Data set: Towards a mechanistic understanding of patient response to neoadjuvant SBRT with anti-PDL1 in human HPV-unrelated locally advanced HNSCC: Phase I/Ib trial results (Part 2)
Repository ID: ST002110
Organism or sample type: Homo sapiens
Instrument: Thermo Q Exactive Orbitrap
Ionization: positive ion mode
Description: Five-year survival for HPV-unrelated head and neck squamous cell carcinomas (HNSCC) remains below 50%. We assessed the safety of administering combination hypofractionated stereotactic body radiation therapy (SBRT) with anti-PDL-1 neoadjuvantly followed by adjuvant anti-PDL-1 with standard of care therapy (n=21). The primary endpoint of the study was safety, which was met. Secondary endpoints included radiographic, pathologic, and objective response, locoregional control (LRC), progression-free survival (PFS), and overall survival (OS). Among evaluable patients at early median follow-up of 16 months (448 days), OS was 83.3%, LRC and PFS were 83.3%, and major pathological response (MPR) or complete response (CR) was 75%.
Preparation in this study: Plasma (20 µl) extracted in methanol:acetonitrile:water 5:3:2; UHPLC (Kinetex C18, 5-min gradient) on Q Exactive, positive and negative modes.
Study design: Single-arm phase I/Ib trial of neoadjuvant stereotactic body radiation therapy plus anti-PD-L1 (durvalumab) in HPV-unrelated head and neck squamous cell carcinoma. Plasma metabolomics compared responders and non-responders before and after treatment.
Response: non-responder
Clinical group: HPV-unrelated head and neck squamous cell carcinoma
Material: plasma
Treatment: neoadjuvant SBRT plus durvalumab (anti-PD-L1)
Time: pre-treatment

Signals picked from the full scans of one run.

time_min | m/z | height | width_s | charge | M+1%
3.54 | 137.025 | 2.6e3 | 9 | - | -
3.55 | 131.962 | 2.8e3 | 33 | - | -
3.55 | 227.154 | 2.4e3 | 5 | - | -
3.55 | 152.047 | 2.3e3 | 5 | - | -
3.55 | 89.507 | 2.2e3 | 3 | - | -
3.55 | 178.159 | 1.8e3 | 9 | - | -
3.55 | 152.107 | 1.3e3 | 5 | - | -
3.56 | 81.045 | 9.4e4 | 2 | - | -
3.56 | 99.055 | 2.1e4 | 2 | - | -
3.56 | 71.060 | 1.0e4 | 2 | - | -
3.56 | 98.071 | 8.1e3 | 3 | - | -
3.56 | 299.110 | 2.6e3 | 15 | - | -
3.56 | 254.190 | 1.5e3 | 4 | - | -
3.56 | 121.023 | 1.3e3 | 8 | - | -
3.57 | 140.991 | 2.2e3 | 11 | - | -
3.58 | 753.052 | 1.3e3 | 3 | - | -
3.58 | 229.199 | 1.7e3 | 7 | - | -
3.58 | 164.118 | 1.1e3 | 3 | - | -
3.59 | 84.057 | 9.2e3 | 6 | - | -
3.59 | 111.522 | 4.3e3 | 3 | - | -
3.59 | 132.102 | 2.5e3 | 9 | - | -
3.59 | 228.232 | 2.2e3 | 7 | - | -
3.59 | 86.060 | 1.8e3 | 7 | - | -
3.59 | 140.107 | 1.7e3 | 8 | - | -
3.59 | 172.103 | 1.6e3 | 7 | - | -
3.60 | 114.091 | 1.8e4 | 59 | - | -
3.60 | 84.044 | 1.4e4 | 7 | - | -
3.60 | 217.979 | 6.7e3 | 9 | - | -
3.60 | 310.310 | 4.6e3 | 6 | - | -
3.60 | 200.071 | 4.3e3 | 6 | - | -
3.60 | 240.232 | 2.5e3 | 39 | - | -
3.60 | 676.546 | 1.8e3 | 5 | - | -
3.60 | 184.133 | 1.6e3 | 11 | - | -
3.60 | 212.164 | 1.5e3 | 2 | - | -
3.60 | 526.376 | 1.4e3 | 9 | - | -
3.61 | 124.087 | 3.7e5 | 48 | 1 | 6
3.61 | 88.112 | 5.9e4 | 8 | - | -
3.61 | 118.086 | 5.4e4 | 79 | 1 | 5
3.61 | 171.149 | 3.0e4 | 65 | - | -
3.61 | 100.076 | 2.6e4 | 43 | - | -
3.61 | 104.107 | 2.2e4 | 3 | - | -
3.61 | 610.184 | 1.7e4 | 7 | 1 | 56
3.61 | 79.990 | 9.5e3 | 5 | - | -
3.61 | 139.915 | 9.1e3 | 3 | - | -
3.61 | 122.071 | 8.7e3 | 4 | - | -
3.61 | 122.924 | 6.6e3 | 5 | - | -
3.61 | 112.896 | 5.1e3 | 4 | - | -
3.61 | 225.196 | 4.1e3 | 3 | - | -
3.61 | 123.055 | 3.8e3 | 3 | - | -
3.61 | 814.623 | 3.2e3 | 10 | - | -
3.61 | 792.587 | 2.9e3 | 8 | - | -
3.61 | 252.174 | 2.8e3 | 7 | - | -
3.61 | 133.530 | 2.8e3 | 12 | - | -
3.61 | 757.621 | 2.7e3 | 10 | - | -
3.61 | 123.100 | 2.6e3 | 6 | - | -
3.61 | 772.584 | 2.6e3 | 10 | - | -
3.61 | 112.021 | 2.6e3 | 11 | - | -
3.61 | 219.976 | 2.5e3 | 8 | - | -
3.61 | 139.050 | 2.5e3 | 5 | - | -
3.61 | 112.520 | 2.5e3 | 4 | - | -
3.61 | 188.979 | 2.4e3 | 8 | - | -
3.61 | 102.055 | 2.4e3 | 8 | - | -
3.61 | 257.168 | 2.4e3 | 5 | - | -
3.61 | 195.993 | 2.2e3 | 6 | - | -
3.61 | 201.074 | 1.8e3 | 3 | - | -
3.61 | 226.159 | 1.5e3 | 5 | - | -
3.61 | 772.077 | 1.5e3 | 4 | - | -
3.61 | 178.949 | 1.4e3 | 4 | - | -
3.62 | 862.624 | 6.6e3 | 4 | 1 | 56
3.62 | 884.606 | 3.4e3 | 6 | 1 | 48
3.62 | 91.505 | 1.8e3 | 4 | - | -
3.63 | 167.999 | 2.2e3 | 6 | - | -
3.63 | 595.493 | 2.1e3 | 7 | - | -
3.63 | 717.590 | 2.0e3 | 5 | - | -
3.63 | 140.996 | 1.7e3 | 10 | - | -
3.63 | 79.021 | 1.6e3 | 6 | - | -
3.63 | 129.066 | 1.4e3 | 3 | - | -
3.63 | 162.127 | 1.4e3 | 5 | - | -
3.64 | 81.045 | 9.8e4 | 2 | - | -
3.64 | 140.082 | 4.4e4 | 4 | - | -
3.64 | 99.055 | 3.2e4 | 2 | - | -
3.64 | 85.040 | 1.6e4 | 3 | - | -
3.64 | 98.071 | 1.1e4 | 4 | - | -
3.64 | 71.060 | 1.1e4 | 3 | - | -
3.64 | 138.066 | 8.2e3 | 3 | - | -
3.64 | 111.522 | 4.3e3 | 7 | - | -
3.64 | 613.182 | 2.8e3 | 9 | - | -
3.64 | 103.095 | 2.7e3 | 9 | - | -
3.64 | 179.064 | 2.2e3 | 12 | - | -
3.64 | 185.988 | 1.6e3 | 5 | - | -
3.64 | 225.139 | 1.6e3 | 5 | - | -
3.64 | 558.295 | 1.5e3 | 3 | - | -
3.64 | 130.050 | 1.5e3 | 5 | - | -
3.65 | 536.165 | 2.4e4 | 7 | - | -
3.65 | 557.094 | 1.4e4 | 5 | 1 | 52
3.65 | 617.475 | 4.2e3 | 4 | - | -
3.65 | 741.526 | 3.0e3 | 5 | - | -
3.65 | 748.527 | 2.9e3 | 11 | - | -
3.65 | 261.131 | 2.5e3 | 5 | - | -
3.65 | 132.035 | 6.3e3 | 7 | - | -
3.65 | 216.981 | 4.9e3 | 8 | - | -
3.65 | 227.154 | 2.1e3 | 4 | - | -
3.65 | 218.978 | 2.0e3 | 8 | - | -
3.65 | 133.032 | 2.0e3 | 5 | - | -
3.66 | 537.165 | 1.4e4 | 6 | 1 | 53
3.66 | 343.286 | 2.7e3 | 4 | - | -
3.66 | 98.961 | 1.9e3 | 7 | - | -
3.66 | 185.007 | 1.2e3 | 3 | - | -
3.66 | 452.394 | 1.2e3 | 4 | - | -
3.67 | 233.110 | 4.9e3 | 22 | - | -
3.67 | 93.057 | 2.4e3 | 8 | - | -
3.67 | 226.159 | 2.1e3 | 3 | - | -
3.67 | 125.107 | 2.0e3 | 8 | - | -
3.67 | 779.539 | 2.0e3 | 5 | - | -
3.68 | 130.095 | 4.5e3 | 6 | - | -
3.68 | 226.035 | 1.5e3 | 2 | - | -
3.69 | 75.100 | 1.0e4 | 10 | - | -
3.69 | 87.055 | 3.1e3 | 10 | - | -
3.69 | 792.552 | 2.7e3 | 7 | - | -
3.69 | 112.112 | 2.3e3 | 5 | - | -
3.70 | 140.082 | 4.5e4 | 4 | - | -
3.70 | 163.098 | 1.8e4 | 2 | - | -
3.70 | 109.076 | 4.9e3 | 5 | - | -
3.70 | 100.039 | 4.4e3 | 6 | - | -
3.70 | 767.068 | 3.7e3 | 6 | - | -
3.70 | 148.087 | 3.6e3 | 5 | - | -
3.70 | 842.521 | 3.3e3 | 5 | - | -
3.70 | 73.076 | 1.9e3 | 7 | - | -
3.70 | 215.089 | 1.8e3 | 7 | - | -
3.71 | 89.068 | 1.7e5 | 7 | 1 | 4
3.71 | 121.974 | 1.1e5 | 6 | - | -
3.71 | 138.906 | 3.4e4 | 4 | - | -
3.71 | 140.904 | 2.0e4 | 5 | - | -
3.71 | 838.509 | 1.9e4 | 6 | 1 | 43
3.71 | 185.115 | 1.7e4 | 5 | - | -
3.71 | 198.862 | 1.5e4 | 4 | - | -
3.71 | 179.933 | 1.3e4 | 5 | - | -
3.71 | 281.164 | 1.3e4 | 50 | - | -
3.71 | 88.068 | 1.2e4 | 10 | - | -
3.71 | 84.044 | 1.0e4 | 4 | - | -
3.71 | 866.541 | 9.9e3 | 6 | - | -
3.71 | 163.001 | 9.5e3 | 5 | - | -
3.71 | 236.998 | 8.7e3 | 6 | - | -
3.71 | 111.092 | 7.2e3 | 5 | - | -
3.71 | 865.527 | 7.2e3 | 4 | - | -
3.71 | 254.823 | 5.9e3 | 4 | - | -
3.71 | 106.039 | 5.8e3 | 7 | - | -
3.71 | 90.091 | 5.3e3 | 4 | - | -
3.71 | 790.535 | 5.3e3 | 6 | - | -
3.71 | 106.001 | 5.0e3 | 5 | - | -
3.71 | 772.524 | 4.0e3 | 4 | - | -
3.71 | 808.075 | 3.6e3 | 7 | - | -
3.71 | 783.067 | 3.4e3 | 10 | - | -
3.71 | 740.522 | 3.3e3 | 10 | - | -
3.71 | 862.510 | 3.3e3 | 4 | - | -
3.71 | 142.901 | 2.8e3 | 4 | - | -
3.71 | 807.068 | 2.6e3 | 7 | - | -
3.71 | 399.308 | 2.4e3 | 7 | - | -
3.71 | 767.541 | 2.2e3 | 5 | - | -
3.71 | 742.571 | 2.0e3 | 7 | - | -
3.71 | 762.505 | 1.8e3 | 5 | - | -
3.71 | 766.061 | 1.6e3 | 4 | - | -
3.72 | 585.270 | 3.1e4 | 2 | 1 | 35
3.72 | 629.234 | 1.3e4 | 3 | - | -
3.72 | 840.522 | 1.1e4 | 6 | - | -
3.72 | 868.540 | 6.5e3 | 5 | - | -
3.72 | 354.285 | 6.0e3 | 8 | - | -
3.72 | 65.019 | 4.1e3 | 5 | - | -
3.72 | 132.987 | 3.8e3 | 4 | - | -
3.72 | 823.544 | 3.5e3 | 4 | - | -
3.72 | 258.980 | 3.1e3 | 4 | - | -
3.72 | 898.470 | 3.1e3 | 5 | - | -
3.72 | 746.509 | 3.0e3 | 8 | 1 | 70
3.72 | 753.053 | 3.0e3 | 7 | 2 | 82
3.72 | 314.779 | 3.0e3 | 2 | - | -
3.72 | 316.777 | 2.8e3 | 2 | - | -
3.72 | 375.214 | 2.8e3 | 5 | - | -
3.72 | 120.102 | 2.6e3 | 5 | - | -
3.72 | 795.608 | 2.2e3 | 12 | - | -
3.73 | 80.948 | 3.5e5 | 6 | - | -
3.73 | 123.971 | 3.3e4 | 6 | - | -
3.73 | 121.966 | 2.2e4 | 4 | - | -
3.73 | 196.865 | 1.5e4 | 4 | - | -
3.73 | 190.902 | 1.2e4 | 4 | - | -
3.73 | 181.930 | 1.0e4 | 5 | - | -
3.73 | 306.819 | 9.3e3 | 3 | - | -
3.73 | 794.566 | 8.0e3 | 8 | 2 | 71
3.73 | 308.816 | 7.5e3 | 3 | - | -
3.73 | 256.820 | 7.0e3 | 4 | - | -
3.73 | 359.240 | 6.9e3 | 8 | - | -
3.73 | 220.865 | 6.5e3 | 5 | - | -
3.73 | 116.143 | 6.5e3 | 4 | - | -
3.73 | 248.056 | 6.3e3 | 5 | - | -
3.73 | 200.859 | 5.9e3 | 4 | - | -
3.73 | 250.177 | 5.6e3 | 7 | - | -
3.73 | 278.824 | 5.2e3 | 5 | - | -
3.73 | 266.849 | 5.2e3 | 4 | - | -
3.73 | 137.096 | 5.0e3 | 3 | - | -
3.73 | 171.943 | 4.9e3 | 3 | - | -
3.73 | 192.138 | 4.0e3 | 6 | - | -
3.73 | 204.933 | 3.9e3 | 4 | - | -
3.73 | 896.467 | 3.9e3 | 5 | - | -
3.73 | 807.633 | 3.7e3 | 5 | - | -
3.73 | 880.475 | 3.7e3 | 4 | - | -
3.73 | 784.076 | 3.3e3 | 9 | - | -
3.73 | 261.130 | 3.1e3 | 4 | - | -
3.73 | 261.892 | 3.0e3 | 4 | - | -
3.73 | 125.084 | 3.0e3 | 4 | - | -
3.73 | 167.923 | 2.5e3 | 5 | - | -
3.73 | 222.052 | 2.2e3 | 5 | - | -
3.73 | 212.839 | 1.8e3 | 3 | - | -
3.74 | 102.128 | 3.0e5 | 4 | 1 | 6
3.74 | 74.096 | 2.6e5 | 6 | - | -
3.74 | 103.955 | 2.5e5 | 4 | 1 | 2
3.74 | 90.977 | 2.5e5 | 4 | - | -
3.74 | 82.945 | 1.1e5 | 6 | - | -
3.74 | 226.951 | 1.0e5 | 3 | - | -
3.74 | 158.964 | 9.9e4 | 3 | - | -
3.74 | 88.112 | 9.2e4 | 3 | 1 | 4
3.74 | 216.923 | 8.5e4 | 3 | - | -
3.74 | 153.139 | 8.4e4 | 4 | 1 | 12
3.74 | 132.003 | 8.0e4 | 4 | 1 | 4
3.74 | 247.166 | 5.4e4 | 4 | 1 | 16
3.74 | 150.128 | 4.7e4 | 4 | 1 | 12
3.74 | 107.967 | 3.6e4 | 4 | - | -
3.74 | 96.922 | 3.4e4 | 4 | - | -
3.74 | 148.935 | 3.2e4 | 4 | - | -
3.74 | 203.933 | 2.9e4 | 4 | - | -
3.74 | 162.907 | 2.9e4 | 4 | - | -
3.74 | 122.096 | 2.7e4 | 4 | - | -
3.74 | 218.920 | 2.7e4 | 3 | - | -
3.74 | 86.096 | 2.5e4 | 4 | - | -
3.74 | 147.977 | 2.3e4 | 4 | - | -
3.74 | 206.894 | 2.2e4 | 4 | - | -
3.74 | 148.993 | 2.1e4 | 4 | - | -
3.74 | 208.891 | 1.5e4 | 4 | - | -
3.74 | 194.118 | 1.4e4 | 4 | - | -
3.74 | 231.928 | 1.4e4 | 4 | - | -
3.74 | 158.998 | 1.3e4 | 4 | - | -
3.74 | 130.159 | 1.2e4 | 3 | - | -
3.74 | 294.939 | 1.1e4 | 3 | - | -
3.74 | 118.122 | 1.1e4 | 4 | - | -
3.74 | 232.896 | 1.1e4 | 3 | - | -
3.74 | 98.919 | 1.0e4 | 3 | - | -
3.74 | 165.925 | 9.7e3 | 3 | - | -
3.74 | 176.143 | 9.1e3 | 4 | - | -
3.74 | 123.964 | 9.0e3 | 4 | - | -
3.74 | 150.932 | 8.7e3 | 3 | - | -
3.74 | 316.848 | 8.1e3 | 3 | - | -
3.74 | 362.926 | 7.5e3 | 2 | - | -
3.74 | 352.897 | 6.4e3 | 3 | - | -
3.74 | 160.996 | 6.0e3 | 3 | - | -
3.74 | 135.003 | 5.8e3 | 5 | - | -
3.74 | 242.847 | 5.7e3 | 3 | - | -
3.74 | 171.185 | 5.7e3 | 3 | - | -
3.74 | 274.881 | 5.3e3 | 4 | - | -
3.74 | 141.102 | 5.1e3 | 10 | - | -
3.74 | 116.082 | 5.1e3 | 4 | - | -
3.74 | 342.868 | 5.0e3 | 3 | - | -
3.74 | 233.912 | 4.7e3 | 2 | - | -
3.74 | 210.978 | 4.1e3 | 3 | - | -
3.74 | 264.852 | 4.0e3 | 3 | - | -
3.74 | 123.092 | 3.9e3 | 11 | - | -
3.74 | 223.884 | 3.7e3 | 4 | - | -
3.74 | 906.496 | 3.3e3 | 3 | - | -
3.74 | 189.962 | 3.0e3 | 4 | - | -
3.74 | 248.860 | 2.9e3 | 4 | - | -
3.74 | 164.143 | 2.5e3 | 8 | - | -
3.74 | 790.570 | 2.4e3 | 5 | - | -
3.74 | 137.948 | 2.4e3 | 3 | - | -
3.74 | 134.117 | 1.6e3 | 2 | - | -
3.75 | 69.045 | 1.0e5 | 3 | - | -
3.75 | 230.248 | 7.1e4 | 2 | - | -
3.75 | 173.201 | 2.2e4 | 2 | - | -
3.75 | 194.154 | 1.6e4 | 4 | - | -
3.75 | 242.925 | 1.6e4 | 3 | - | -
3.75 | 136.112 | 1.6e4 | 4 | - | -
3.75 | 184.889 | 1.3e4 | 3 | - | -
3.75 | 848.538 | 1.3e4 | 4 | 1 | 48
3.75 | 165.113 | 9.4e3 | 4 | - | -
3.75 | 262.180 | 8.8e3 | 4 | - | -
3.75 | 850.552 | 8.7e3 | 4 | 1 | 45
3.75 | 876.568 | 7.7e3 | 4 | 1 | 55
3.75 | 110.071 | 7.7e3 | 5 | - | -
3.75 | 135.067 | 6.9e3 | 2 | - | -
3.75 | 108.081 | 6.8e3 | 2 | - | -
3.75 | 243.941 | 6.6e3 | 3 | - | -
3.75 | 174.938 | 6.1e3 | 2 | - | -
3.75 | 123.941 | 5.9e3 | 4 | - | -
3.75 | 258.889 | 5.4e3 | 2 | - | -
3.75 | 230.894 | 5.3e3 | 2 | - | -
3.75 | 127.086 | 5.1e3 | 2 | - | -
3.75 | 252.876 | 4.6e3 | 2 | - | -
3.75 | 276.878 | 4.0e3 | 3 | - | -
3.75 | 178.881 | 3.8e3 | 2 | - | -
3.75 | 252.195 | 3.8e3 | 2 | - | -
3.75 | 139.087 | 3.5e3 | 4 | - | -
3.75 | 222.868 | 3.3e3 | 3 | - | -
3.75 | 837.617 | 3.1e3 | 4 | - | -
3.75 | 282.168 | 3.0e3 | 9 | - | -
3.75 | 142.123 | 3.0e3 | 8 | - | -
3.75 | 891.542 | 2.8e3 | 3 | - | -
3.75 | 178.159 | 2.3e3 | 2 | - | -
3.75 | 774.540 | 2.1e3 | 5 | - | -
3.76 | 780.551 | 2.2e5 | 4 | 1 | 51
3.76 | 304.299 | 7.6e4 | 2 | - | -
3.76 | 140.068 | 6.1e4 | 2 | - | -
3.76 | 332.331 | 5.3e4 | 2 | 1 | 27
3.76 | 100.112 | 4.8e4 | 2 | - | -
3.76 | 725.556 | 4.2e4 | 5 | 1 | 40
3.76 | 542.321 | 3.6e4 | 5 | 1 | 25
3.76 | 832.582 | 3.1e4 | 4 | 1 | 59
3.76 | 804.551 | 2.6e4 | 3 | 1 | 48
3.76 | 284.331 | 2.2e4 | 2 | - | -
3.76 | 796.525 | 1.9e4 | 2 | 1 | 46
3.76 | 830.566 | 1.5e4 | 3 | 1 | 39
3.76 | 828.551 | 1.4e4 | 2 | 1 | 51
3.76 | 835.603 | 1.0e4 | 4 | - | -
3.76 | 798.539 | 1.0e4 | 2 | - | -
3.76 | 94.065 | 1.0e4 | 2 | - | -
3.76 | 326.378 | 9.7e3 | 2 | - | -
3.76 | 750.541 | 7.7e3 | 7 | - | -
3.76 | 754.535 | 7.5e3 | 2 | - | -
3.76 | 769.558 | 7.4e3 | 11 | - | -
3.76 | 568.337 | 7.3e3 | 11 | - | -
3.76 | 835.664 | 7.1e3 | 4 | - | -
3.76 | 824.555 | 7.0e3 | 6 | - | -
3.76 | 767.574 | 6.9e3 | 4 | - | -
3.76 | 226.216 | 6.3e3 | 3 | - | -
3.76 | 734.568 | 6.2e3 | 6 | - | -
3.76 | 757.556 | 6.1e3 | 11 | - | -
3.76 | 360.362 | 5.4e3 | 4 | - | -
3.76 | 833.649 | 5.2e3 | 5 | - | -
3.76 | 818.603 | 5.0e3 | 2 | - | -
3.76 | 723.541 | 5.0e3 | 5 | - | -
3.76 | 268.263 | 5.0e3 | 2 | - | -
3.76 | 771.069 | 4.9e3 | 5 | - | -
3.76 | 752.520 | 4.3e3 | 4 | - | -
3.76 | 822.540 | 4.1e3 | 5 | - | -
3.76 | 857.584 | 4.0e3 | 4 | 1 | 87
3.76 | 744.587 | 3.4e3 | 6 | - | -
3.76 | 730.592 | 3.3e3 | 3 | - | -
3.76 | 744.553 | 3.1e3 | 7 | - | -
3.76 | 697.525 | 3.0e3 | 6 | - | -
3.76 | 770.062 | 3.0e3 | 4 | - | -
3.77 | 145.170 | 6.6e4 | 2 | - | -
3.77 | 518.321 | 3.7e4 | 2 | - | -
3.77 | 249.915 | 8.6e3 | 2 | - | -
3.78 | 151.035 | 3.3e5 | 5 | - | -
3.78 | 423.251 | 4.8e4 | 1 | - | -
3.79 | 204.020 | 3.4e5 | 3 | - | -
3.79 | 208.039 | 2.5e5 | 5 | - | -
3.79 | 343.924 | 1.6e5 | 3 | - | -
3.79 | 782.569 | 2.9e5 | 5 | - | -
3.79 | 354.931 | 2.9e5 | 4 | - | -
3.79 | 94.545 | 2.5e5 | 4 | - | -
3.79 | 104.030 | 2.1e5 | 2 | - | -
3.79 | 180.044 | 2.0e5 | 6 | - | -
3.79 | 762.591 | 1.2e5 | 4 | - | -
3.79 | 192.062 | 9.3e4 | 2 | - | -
3.79 | 338.908 | 8.3e4 | 1 | - | -
3.80 | 104.008 | 2.3e5 | 4 | - | -
3.80 | 482.323 | 1.9e5 | 4 | - | -
3.80 | 73.532 | 1.6e5 | 4 | - | -
3.80 | 701.559 | 1.4e5 | 2 | - | -
3.80 | 341.923 | 1.4e5 | 5 | - | -
3.80 | 130.035 | 1.4e5 | 4 | - | -
3.80 | 114.516 | 1.3e5 | 3 | - | -
3.80 | 114.558 | 1.3e5 | 3 | - | -
3.80 | 408.746 | 1.1e5 | 4 | - | -
3.81 | 211.010 | 3.2e5 | 6 | - | -
3.81 | 95.044 | 3.0e5 | 3 | - | -
3.81 | 317.659 | 2.7e5 | 4 | - | -
3.81 | 288.134 | 2.4e5 | 3 | - | -
3.81 | 116.517 | 2.3e5 | 4 | - | -
3.81 | 546.354 | 2.0e5 | 4 | - | -
3.81 | 99.011 | 1.9e5 | 1 | - | -
3.81 | 122.964 | 1.8e5 | 4 | - | -
3.81 | 104.955 | 1.7e5 | 4 | - | -
3.81 | 240.099 | 1.7e5 | 2 | - | -
3.81 | 103.011 | 1.7e5 | 6 | - | -
3.81 | 326.880 | 1.5e5 | 11 | - | -
3.81 | 806.569 | 1.4e5 | 3 | - | -
3.81 | 336.909 | 1.3e5 | 5 | - | -
3.81 | 108.524 | 1.2e5 | 8 | - | -
3.81 | 123.049 | 1.2e5 | 3 | - | -
3.81 | 328.878 | 1.2e5 | 3 | - | -
3.81 | 108.961 | 1.1e5 | 15 | - | -
3.81 | 105.963 | 1.1e5 | 15 | - | -
3.81 | 378.241 | 9.8e4 | 5 | - | -
3.81 | 187.997 | 9.3e4 | 3 | - | -
3.81 | 149.953 | 3.8e5 | 6 | - | -
3.81 | 133.993 | 3.7e5 | 8 | - | -
3.81 | 420.764 | 3.6e5 | 3 | 2 | 43
3.81 | 97.991 | 3.6e5 | 7 | - | -
3.81 | 288.633 | 3.3e5 | 4 | - | -
3.81 | 297.146 | 3.3e5 | 4 | - | -
3.81 | 810.600 | 3.2e5 | 3 | 1 | 82
3.81 | 297.645 | 3.0e5 | 5 | 2 | 50
3.81 | 167.986 | 2.9e5 | 5 | - | -
